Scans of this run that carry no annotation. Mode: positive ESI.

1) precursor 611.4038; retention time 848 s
158.961 999
200.949 416
203.174 337
216.918 661
226.949 550
313.216 373
351.217 347
462.346 363
525.345 406
549.357 354
563.371 311
570.766 337
608.454 458
608.930 370
609.091 628
609.132 354
609.413 471
609.469 795

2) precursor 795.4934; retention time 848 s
216.920 550
218.922 215
226.949 700
251.030 457
284.908 222
333.194 256
352.896 317
380.843 259
447.327 225
523.253 210
758.017 308
759.020 274
763.523 252
779.787 305
780.293 225
791.541 220
792.063 305
793.495 999

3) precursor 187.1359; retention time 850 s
95.097 44
96.044 128
96.082 44
96.980 55
98.057 197
100.067 57
103.117 49
112.038 45
114.051 286
126.089 426
129.100 74
142.084 999
143.084 96
144.087 58
147.096 129
167.057 44

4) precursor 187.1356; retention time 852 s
98.058 134
112.070 44
114.049 200
119.052 36
124.074 67
126.088 157
127.122 36
129.064 53
129.100 43
130.956 33
142.084 999
143.085 70
144.106 38
157.065 45
159.087 39
162.104 55
172.085 34
174.105 53

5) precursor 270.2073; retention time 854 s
98.058 84
109.082 29
111.043 29
124.083 29
126.089 62
140.104 184
150.088 42
167.115 174
168.100 329
169.103 40
179.115 61
181.143 28
207.146 219
208.155 29
225.157 999
226.163 132
252.267 56
254.280 68

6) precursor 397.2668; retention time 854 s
112.076 79
126.087 41
143.115 35
166.083 44
179.119 40
194.081 80
197.131 44
206.111 39
225.155 47
234.111 145
235.133 35
236.127 52
263.173 36
291.168 573
292.170 120
336.225 999
337.228 100
354.200 36

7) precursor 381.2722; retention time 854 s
112.073 271
126.090 123
178.083 139
178.124 114
180.100 178
182.116 90
206.116 134
225.156 135
234.110 450
235.115 123
236.126 113
263.137 131
265.153 83
279.171 269
291.169 968
292.175 175
336.227 999
337.231 257

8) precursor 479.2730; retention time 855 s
107.050 493
109.100 449
140.067 999
157.096 747
165.064 493
173.091 402
182.078 687
183.073 933
184.059 410
201.087 400
215.180 445
239.175 400
279.183 412
281.186 666
323.196 411
432.203 530
461.278 721
477.265 431

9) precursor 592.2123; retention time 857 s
293.043 133
337.065 133
459.174 156
505.196 279
523.207 784
524.215 186
525.204 245
530.193 137
533.193 632
534.204 387
535.188 261
551.209 999
552.206 485
553.201 294
554.195 155
555.246 186
569.215 439
570.218 205

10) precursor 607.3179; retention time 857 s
145.098 109
188.106 500
191.106 128
525.309 345
526.310 214
539.206 116
543.322 999
544.324 340
549.192 223
561.334 735
562.330 326
567.200 252
568.198 138
571.322 163
585.209 179
586.202 115
589.324 392
590.335 112

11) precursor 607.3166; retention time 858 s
188.103 899
191.103 188
525.308 474
526.306 193
543.324 999
544.325 504
549.190 592
551.183 235
561.332 823
562.334 320
567.199 616
568.210 178
585.216 631
586.200 188
587.215 229
589.328 577
590.314 318
605.437 179

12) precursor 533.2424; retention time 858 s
151.121 78
222.036 92
247.032 85
257.086 77
279.167 94
324.363 75
390.236 242
391.235 79
408.242 77
471.253 120
474.243 72
489.269 131
497.244 201
498.235 89
498.348 68
515.253 999
516.254 387
517.264 183

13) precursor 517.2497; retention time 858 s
155.093 80
165.098 71
206.039 123
231.038 101
293.185 82
294.072 73
352.273 70
373.147 85
416.278 82
471.276 110
473.272 261
474.257 69
481.246 119
482.243 84
499.259 999
500.257 213
501.252 163
504.363 75

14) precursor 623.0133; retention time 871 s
269.937 82
289.941 78
291.937 73
329.958 70
331.950 96
333.948 64
351.960 133
393.971 262
413.974 180
415.972 204
455.985 288
457.983 95
475.996 236
477.989 445
478.990 74
540.006 999
541.005 158
558.017 302

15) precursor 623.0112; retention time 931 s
269.934 46
289.940 77
290.927 59
331.952 133
351.959 107
353.954 61
393.969 237
395.964 52
413.975 157
415.970 161
455.988 217
457.985 66
475.994 250
477.989 397
478.985 46
540.005 999
541.007 113
558.017 333

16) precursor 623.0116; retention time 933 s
125.989 53
269.934 65
289.941 60
290.923 59
331.952 126
351.960 90
373.964 52
393.969 230
413.977 141
415.974 110
455.985 209
457.985 71
475.992 244
477.988 422
478.987 53
540.007 999
541.007 119
558.016 372

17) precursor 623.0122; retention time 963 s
269.934 65
289.942 89
290.926 61
329.956 62
331.953 125
351.957 91
353.955 50
373.965 52
393.968 263
413.978 145
415.973 135
455.986 206
457.984 78
475.994 245
477.989 385
540.006 999
541.006 118
558.014 325

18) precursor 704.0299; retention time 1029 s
121.028 71
379.824 63
419.778 70
497.060 64
509.868 62
523.367 81
536.713 63
558.711 85
566.737 60
584.564 80
601.982 73
602.030 93
602.339 66
622.019 140
634.721 69
644.008 999
648.761 74
685.975 83

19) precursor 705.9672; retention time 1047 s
203.140 49
225.997 55
398.947 52
472.926 65
501.768 47
506.982 73
518.996 49
544.866 46
568.395 54
602.022 146
622.033 245
629.638 45
630.054 45
644.014 999
645.008 62
686.073 63
686.721 53
705.977 279

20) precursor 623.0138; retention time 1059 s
269.935 57
289.941 74
290.925 51
331.952 144
351.958 91
352.945 47
353.954 51
393.969 226
413.977 148
415.973 123
455.985 234
457.979 55
475.994 241
477.989 385
478.985 50
540.006 999
541.005 115
558.018 331

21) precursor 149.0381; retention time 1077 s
100.916 104
102.999 56
104.985 59
107.000 74
115.002 553
116.003 124
116.996 57
119.891 45
121.008 53
133.012 999
138.990 125

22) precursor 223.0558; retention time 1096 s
102.945 195
105.034 168
118.917 132
121.028 170
134.105 162
151.094 138
163.077 126
164.110 143
165.020 340
170.084 126
176.137 143
191.006 173
194.990 136
197.024 144
200.957 125
207.029 999
208.029 218
209.013 252

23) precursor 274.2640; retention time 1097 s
106.085 401
107.088 156
142.073 105
158.928 90
172.112 99
173.093 99
182.911 104
203.987 94
212.235 178
230.245 182
231.243 115
240.299 146
243.047 85
255.278 102
256.261 999
257.265 388
258.271 109
268.948 107

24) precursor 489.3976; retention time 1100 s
133.968 41
140.076 39
152.069 42
165.050 60
168.135 39
172.039 46
211.097 58
243.161 40
270.105 41
283.323 40
314.873 49
324.059 44
339.750 38
346.111 38
444.348 999
445.353 371
446.348 123
447.361 40

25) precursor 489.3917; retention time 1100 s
116.080 65
154.141 44
182.110 46
217.051 49
227.897 53
240.132 45
254.956 48
255.096 50
281.023 53
426.339 44
427.339 52
433.255 49
444.300 79
444.353 999
445.354 461
446.347 134
447.357 81
457.258 50

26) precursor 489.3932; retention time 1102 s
135.117 50
162.132 50
165.163 61
203.935 55
220.943 64
221.228 57
225.117 60
235.006 52
283.150 57
307.120 50
324.068 77
346.119 80
393.825 71
415.106 54
444.355 999
445.343 222
446.346 161
450.273 52

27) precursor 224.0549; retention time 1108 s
129.100 150
140.946 344
143.958 168
148.957 155
162.970 133
165.095 133
169.027 197
189.017 186
189.966 114
191.001 999
192.000 130
192.980 213
193.003 242
207.028 819
208.028 873
209.012 688
210.016 215
211.012 150

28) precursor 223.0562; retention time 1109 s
102.951 147
114.967 132
129.062 175
137.072 164
137.962 144
141.939 144
143.985 133
161.972 120
181.122 151
190.997 453
191.998 221
194.992 133
205.130 170
207.030 999
207.136 151
208.039 272
209.007 210
211.990 163

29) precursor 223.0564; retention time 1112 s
96.993 60
123.043 115
133.006 62
147.017 66
155.977 133
157.105 61
159.965 51
176.096 87
176.132 59
187.959 54
190.976 59
191.001 156
198.957 57
206.943 77
207.029 999
208.027 232
209.010 386
211.005 195

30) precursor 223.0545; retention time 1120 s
111.072 79
117.061 80
122.110 82
139.076 80
142.081 82
164.979 87
165.016 84
191.000 573
192.001 325
193.007 86
206.996 85
207.030 999
208.034 244
209.009 943
209.037 189
210.006 157
211.007 89
215.113 80

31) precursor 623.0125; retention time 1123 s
289.943 71
290.925 49
291.933 51
311.944 48
329.956 52
331.950 142
351.959 103
393.969 256
413.976 115
415.971 133
455.989 189
457.980 49
475.994 257
477.988 317
540.006 999
541.007 96
558.016 368
559.014 48

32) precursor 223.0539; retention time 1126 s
114.942 34
132.957 37
133.011 51
149.020 39
150.941 34
162.969 56
164.988 35
169.035 38
176.078 44
189.017 78
190.999 657
192.001 165
192.996 81
207.029 999
208.028 133
209.012 672
210.010 145
212.966 39

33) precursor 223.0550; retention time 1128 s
112.929 45
133.012 67
135.014 39
137.004 34
151.022 53
153.002 34
164.983 66
167.049 48
179.004 58
191.000 882
192.000 223
192.999 108
197.877 39
207.030 999
208.028 446
209.009 996
210.014 128
211.012 46

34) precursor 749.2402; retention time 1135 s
143.105 505
144.984 442
169.123 447
279.121 604
288.960 471
291.057 590
329.165 461
438.313 490
478.276 723
489.238 433
529.086 486
533.233 647
619.033 509
659.261 999
735.512 438
745.533 533
746.607 467
747.082 547

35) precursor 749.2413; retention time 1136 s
99.067 397
117.083 397
173.082 459
210.071 423
277.146 401
297.282 368
321.136 394
477.278 489
533.255 562
553.369 365
569.253 999
613.261 394
646.327 390
659.269 802
660.230 386
660.271 532
660.312 798
703.253 708

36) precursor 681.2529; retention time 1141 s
121.098 165
133.083 175
146.092 243
309.222 191
369.217 206
423.205 156
445.275 155
544.320 153
555.316 188
589.283 157
591.279 999
592.274 360
593.300 160
601.327 222
621.419 157
635.267 547
679.060 150
679.458 349

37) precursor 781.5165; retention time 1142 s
131.090 124
146.086 124
168.106 125
189.066 117
190.107 125
238.964 286
254.960 230
255.964 123
256.974 154
270.990 193
288.201 120
351.728 117
373.123 141
501.287 136
603.410 125
653.392 124
779.461 147
779.523 999

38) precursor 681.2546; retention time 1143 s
125.063 304
150.053 241
171.113 243
209.050 239
259.128 239
389.254 348
499.269 260
545.268 245
555.220 260
591.277 999
592.269 243
592.296 264
601.321 239
635.263 342
636.278 287
649.747 251
679.272 455
679.465 614

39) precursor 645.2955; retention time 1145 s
107.082 171
190.108 101
197.125 120
234.073 786
237.152 101
247.250 108
395.259 224
395.370 300
396.362 168
413.364 264
414.372 201
431.339 136
434.230 999
435.233 306
599.312 547
600.310 364
601.315 199
627.296 135

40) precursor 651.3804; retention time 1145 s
111.118 54
168.101 89
175.134 77
201.091 58
209.076 52
231.044 76
307.149 52
321.235 56
337.073 60
337.235 55
339.208 74
409.755 58
413.389 51
429.283 53
567.211 55
615.422 999
616.421 282
648.459 67

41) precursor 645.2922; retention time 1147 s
174.968 158
234.072 977
235.078 191
236.077 171
247.241 215
319.215 203
333.167 205
389.228 168
395.263 247
395.369 355
396.355 205
434.227 880
434.312 167
435.228 275
599.308 999
600.313 390
601.317 383
643.389 160

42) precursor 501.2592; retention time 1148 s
126.092 220
206.043 526
226.107 299
231.032 334
244.158 195
303.112 202
320.137 211
328.143 285
348.335 218
356.132 563
393.229 236
459.266 410
461.254 225
466.251 216
467.240 313
483.257 260
485.304 334
499.251 999

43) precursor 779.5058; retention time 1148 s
117.090 298
184.076 282
195.112 273
197.078 999
198.076 323
238.969 793
252.975 631
254.960 396
256.977 956
257.976 347
270.990 452
272.001 349
274.988 410
276.986 309
311.285 255
612.415 249
665.512 293
759.561 459

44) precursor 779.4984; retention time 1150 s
183.112 372
185.133 367
197.078 999
238.969 533
240.962 413
252.982 705
254.962 559
255.965 448
256.975 898
268.980 733
270.992 488
274.985 549
289.008 674
507.245 425
526.373 347
621.424 395
759.563 385
761.567 599

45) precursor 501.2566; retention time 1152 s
109.101 193
137.070 206
205.096 219
206.036 675
223.085 191
224.092 302
263.168 216
293.210 189
299.095 197
321.701 223
328.141 403
356.140 999
357.140 283
451.437 249
472.304 197
485.306 358
499.219 399
499.256 817

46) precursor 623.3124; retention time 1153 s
166.084 252
194.082 130
289.940 112
331.951 163
351.960 96
393.968 302
394.236 150
412.245 119
413.976 211
415.972 158
455.985 216
457.987 99
475.993 315
477.987 371
540.005 999
541.017 94
558.017 342
559.312 168

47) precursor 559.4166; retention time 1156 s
112.072 397
114.053 311
125.053 301
163.141 311
169.081 314
173.085 289
173.127 344
178.901 354
225.068 295
305.202 999
306.206 301
351.051 550
422.189 317
425.174 314
515.327 320
518.290 424
519.281 409
521.247 796

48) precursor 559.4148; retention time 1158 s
95.088 138
106.073 108
136.056 117
178.081 105
217.109 134
221.021 97
231.050 102
280.274 99
291.195 255
300.061 97
303.062 112
305.207 999
306.216 255
353.234 139
497.241 101
518.270 108
521.231 300
556.236 120

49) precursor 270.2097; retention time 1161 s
98.058 180
112.071 134
124.075 75
126.090 62
138.091 65
140.105 88
155.063 48
167.118 85
168.097 171
186.088 55
205.056 105
205.108 47
207.148 113
208.145 69
212.125 49
225.158 999
226.140 201
226.163 250

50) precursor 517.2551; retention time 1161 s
121.098 99
180.081 61
223.086 103
224.092 118
225.099 78
328.104 163
328.142 205
351.257 57
356.138 999
357.145 204
473.276 120
474.284 59
480.259 103
482.263 58
499.254 355
500.270 115
501.265 77
515.254 78

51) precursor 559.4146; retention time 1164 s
107.049 107
110.097 90
150.038 93
211.018 97
269.192 87
276.088 80
291.193 999
302.060 82
305.203 446
306.212 131
306.281 81
338.237 81
514.389 77
517.280 205
521.233 123
522.254 79
551.292 80
556.542 77

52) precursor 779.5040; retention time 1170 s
102.068 463
146.096 388
197.079 442
238.967 999
239.965 278
254.959 890
255.959 665
256.976 620
257.976 245
268.974 456
270.993 697
274.989 497
507.245 282
554.368 331
737.515 250
759.559 428
760.558 520
761.564 483

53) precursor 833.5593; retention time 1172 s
146.092 177
175.133 335
189.120 164
299.066 187
312.987 431
313.976 337
328.981 288
329.978 175
330.992 451
477.277 178
501.274 186
517.265 170
565.263 278
581.258 252
582.248 206
583.276 999
584.283 565
585.278 189

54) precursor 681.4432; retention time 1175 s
102.066 113
124.076 126
146.091 115
175.113 123
185.118 137
331.221 100
447.290 114
495.270 123
506.337 103
525.379 148
525.847 140
546.370 102
621.421 108
678.201 105
678.988 136
679.432 195
679.498 142
681.445 999

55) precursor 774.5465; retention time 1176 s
95.085 192
175.131 213
190.119 149
197.079 999
201.110 121
201.157 134
238.964 352
252.983 182
254.959 375
256.975 306
270.989 278
271.997 127
380.246 141
467.301 144
505.337 153
509.275 140
583.418 135
759.570 237

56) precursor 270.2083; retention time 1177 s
97.070 145
98.061 141
126.088 129
140.104 222
140.129 104
167.115 505
168.099 762
169.084 150
169.104 119
179.121 143
194.109 98
207.147 209
208.158 96
210.113 123
224.124 86
225.159 999
226.151 424
228.180 91

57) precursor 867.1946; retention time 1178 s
117.092 143
131.086 288
136.121 156
146.089 155
153.099 129
175.129 141
233.174 194
330.996 156
409.767 173
467.311 133
505.327 183
554.005 999
555.010 184
621.420 291
679.468 147
737.503 187
835.535 130
837.557 150

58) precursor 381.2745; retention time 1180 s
95.077 109
126.088 266
166.081 134
180.105 241
182.120 158
194.068 173
206.110 179
225.159 195
234.108 599
235.109 118
236.123 295
250.141 128
263.122 181
279.161 232
291.172 507
336.229 999
337.235 170
338.226 156

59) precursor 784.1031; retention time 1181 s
117.088 112
124.076 161
183.067 70
215.133 84
221.131 71
233.174 72
258.974 79
273.186 77
286.150 72
321.240 79
357.199 74
447.301 110
505.320 84
523.251 152
554.337 73
780.528 408
781.537 999
782.542 585

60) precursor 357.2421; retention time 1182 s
97.085 98
98.091 46
136.111 405
137.113 79
150.124 79
152.071 40
178.152 41
190.119 48
207.195 246
210.223 35
218.163 35
218.195 35
228.167 39
240.130 33
246.184 257
311.244 87
339.243 999
340.245 287

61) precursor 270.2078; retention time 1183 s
98.057 106
117.074 47
124.114 41
126.094 61
140.105 211
154.078 44
167.119 154
168.101 387
169.085 102
169.104 90
179.117 77
180.138 60
207.147 188
208.147 77
225.157 999
226.140 237
227.144 81
240.158 46

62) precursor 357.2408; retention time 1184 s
97.086 59
130.067 41
136.073 43
136.110 462
137.112 93
150.094 49
207.193 59
218.186 57
227.116 49
241.137 51
242.139 41
246.183 186
247.186 46
264.196 61
311.206 46
311.246 91
339.240 999
340.243 165

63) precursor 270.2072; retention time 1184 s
98.057 102
99.063 43
103.122 41
109.097 48
123.102 42
126.090 147
127.085 40
140.104 173
166.122 70
167.117 228
168.102 619
169.080 113
179.118 158
207.145 164
224.128 46
225.157 999
226.142 184
230.131 54

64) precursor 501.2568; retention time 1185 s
119.006 243
125.098 274
137.074 293
156.077 327
165.094 237
183.114 251
205.048 257
206.037 419
279.189 246
293.207 290
327.169 243
347.180 307
458.339 248
461.217 341
461.269 463
486.383 260
488.253 287
499.255 999

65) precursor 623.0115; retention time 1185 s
274.928 65
289.941 98
290.927 73
331.951 121
333.950 72
351.956 117
352.949 57
373.964 77
393.967 214
413.979 159
415.966 164
455.989 176
475.991 302
477.989 420
478.992 61
540.006 999
541.011 118
558.014 392

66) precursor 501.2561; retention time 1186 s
96.080 234
137.064 218
161.008 225
176.073 220
188.021 187
206.039 597
207.023 232
209.127 199
218.152 218
247.062 185
289.191 229
334.260 192
384.197 257
454.229 229
459.262 206
461.269 452
483.260 351
499.267 999

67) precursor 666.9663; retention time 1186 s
117.089 519
133.081 371
173.150 826
174.156 518
175.120 537
231.192 492
233.168 424
313.203 562
389.251 526
438.782 392
447.294 999
467.296 390
487.313 375
563.371 588
583.378 360
612.419 420
621.403 358
621.436 424

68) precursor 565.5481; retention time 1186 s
179.117 49
217.187 43
229.055 46
271.013 49
279.234 89
281.291 287
282.278 774
283.280 368
297.736 43
299.304 309
309.327 240
310.309 999
311.310 172
327.335 279
328.330 62
339.095 46
563.351 80
563.400 66

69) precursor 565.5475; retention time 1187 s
166.052 51
185.125 57
269.135 64
281.298 209
282.278 999
283.293 92
293.210 50
299.309 129
309.320 118
310.310 705
311.321 221
323.307 69
327.329 182
328.300 52
328.346 50
359.027 50
477.194 55
563.564 56

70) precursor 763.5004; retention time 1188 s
102.061 376
168.108 999
177.111 511
233.171 353
331.197 419
409.265 445
505.329 341
525.352 317
525.845 540
554.363 547
563.373 682
577.352 459
621.417 623
679.459 433
733.977 339
737.488 357
759.527 400
761.609 383

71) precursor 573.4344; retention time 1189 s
131.027 91
192.108 94
209.130 94
211.023 100
233.046 100
283.022 92
283.147 99
285.040 127
290.213 95
312.144 114
319.223 999
320.226 167
327.202 100
347.053 93
353.779 92
520.341 176
539.267 243
558.980 96

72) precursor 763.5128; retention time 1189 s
117.088 965
124.087 617
146.096 892
157.097 503
168.104 529
177.111 999
389.243 591
409.264 534
438.286 470
447.306 755
467.307 560
525.357 529
563.376 685
603.408 615
621.414 529
622.416 472
679.452 462
737.490 584

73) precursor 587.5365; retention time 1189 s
159.083 428
206.077 459
215.132 581
245.116 423
261.065 423
322.303 999
333.220 418
333.245 500
334.245 392
439.800 494
479.267 540
501.289 423
541.477 500
546.271 535
555.284 402
558.007 958
563.383 449
573.122 520

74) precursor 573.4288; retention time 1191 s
137.136 112
267.000 82
283.033 246
284.024 82
285.048 89
298.271 93
319.221 999
320.225 392
321.229 86
323.071 76
369.252 86
393.282 78
443.238 110
537.327 89
539.248 270
570.450 80
571.044 85
571.455 141

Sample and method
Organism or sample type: Pseudoalteromonas sp. with Aspergillus fumigatus
MS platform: maXis
Treatment: co-culture with Aspergillus fumigatus
Extract: ethyl acetate
Medium: M1 agar
Strain: CO348
Data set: Pseudoalteromonas sp. genome mining.
MassIVE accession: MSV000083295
